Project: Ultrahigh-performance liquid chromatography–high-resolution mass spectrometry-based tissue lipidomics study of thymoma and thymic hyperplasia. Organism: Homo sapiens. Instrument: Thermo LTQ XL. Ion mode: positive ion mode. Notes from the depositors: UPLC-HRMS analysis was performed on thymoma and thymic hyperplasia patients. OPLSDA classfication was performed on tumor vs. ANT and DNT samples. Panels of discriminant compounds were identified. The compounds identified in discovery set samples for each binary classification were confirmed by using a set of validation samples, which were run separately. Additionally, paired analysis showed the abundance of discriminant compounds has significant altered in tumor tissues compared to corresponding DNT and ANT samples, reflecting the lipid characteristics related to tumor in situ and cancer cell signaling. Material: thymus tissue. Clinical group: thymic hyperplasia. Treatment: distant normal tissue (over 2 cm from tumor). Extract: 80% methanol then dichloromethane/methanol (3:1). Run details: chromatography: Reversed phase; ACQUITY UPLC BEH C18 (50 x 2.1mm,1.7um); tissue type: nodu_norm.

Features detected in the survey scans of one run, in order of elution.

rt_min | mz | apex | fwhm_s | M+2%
10.26 | 198.292 | 8.9e3 | 11 | -
10.26 | 384.325 | 7.0e3 | 19 | -
10.26 | 431.385 | 2.8e3 | 12 | -
10.28 | 730.573 | 4.2e3 | 9 | -
10.28 | 429.360 | 2.8e3 | 6 | -
10.29 | 764.638 | 4.1e3 | 35 | -
10.31 | 429.373 | 4.3e3 | 24 | -
10.31 | 798.637 | 3.3e3 | 26 | -
10.31 | 279.094 | 3.1e3 | 126 | -
10.33 | 429.418 | 1.6e4 | 29 | -
10.33 | 724.608 | 4.6e3 | 15 | -
10.33 | 385.361 | 4.6e3 | 32 | -
10.33 | 696.577 | 3.3e3 | 14 | -
10.33 | 738.624 | 2.8e3 | 31 | -
10.35 | 631.468 | 1.5e4 | 14 | -
10.35 | 429.394 | 1.2e4 | 46 | -
10.35 | 133.105 | 3.3e3 | 18 | -
10.36 | 615.494 | 1.9e4 | 14 | -
10.38 | 111.055 | 3.0e3 | 33 | -
10.38 | 436.349 | 2.9e3 | 29 | -
10.40 | 429.441 | 4.2e3 | 6 | -
10.40 | 430.394 | 3.5e3 | 17 | -
10.40 | 610.516 | 3.0e3 | 10 | -
10.40 | 772.604 | 2.8e3 | 9 | -
10.42 | 198.293 | 8.7e3 | 18 | -
10.42 | 616.498 | 5.9e3 | 16 | -
10.42 | 384.372 | 5.7e3 | 41 | -
10.42 | 429.385 | 5.2e3 | 13 | -
10.42 | 152.071 | 3.4e3 | 8 | -
10.45 | 774.626 | 5.3e3 | 28 | -
10.45 | 184.181 | 2.8e3 | 22 | -
10.47 | 610.184 | 3.2e3 | 72 | -
10.49 | 384.356 | 1.4e4 | 30 | 15
10.49 | 129.102 | 3.4e3 | 40 | -
10.50 | 429.419 | 1.3e4 | 56 | -
10.50 | 641.510 | 1.2e4 | 15 | -
10.50 | 331.340 | 4.8e3 | 11 | -
10.50 | 236.114 | 3.3e3 | 7 | -
10.50 | 826.675 | 3.0e3 | 10 | -
10.52 | 657.484 | 8.3e3 | 17 | -
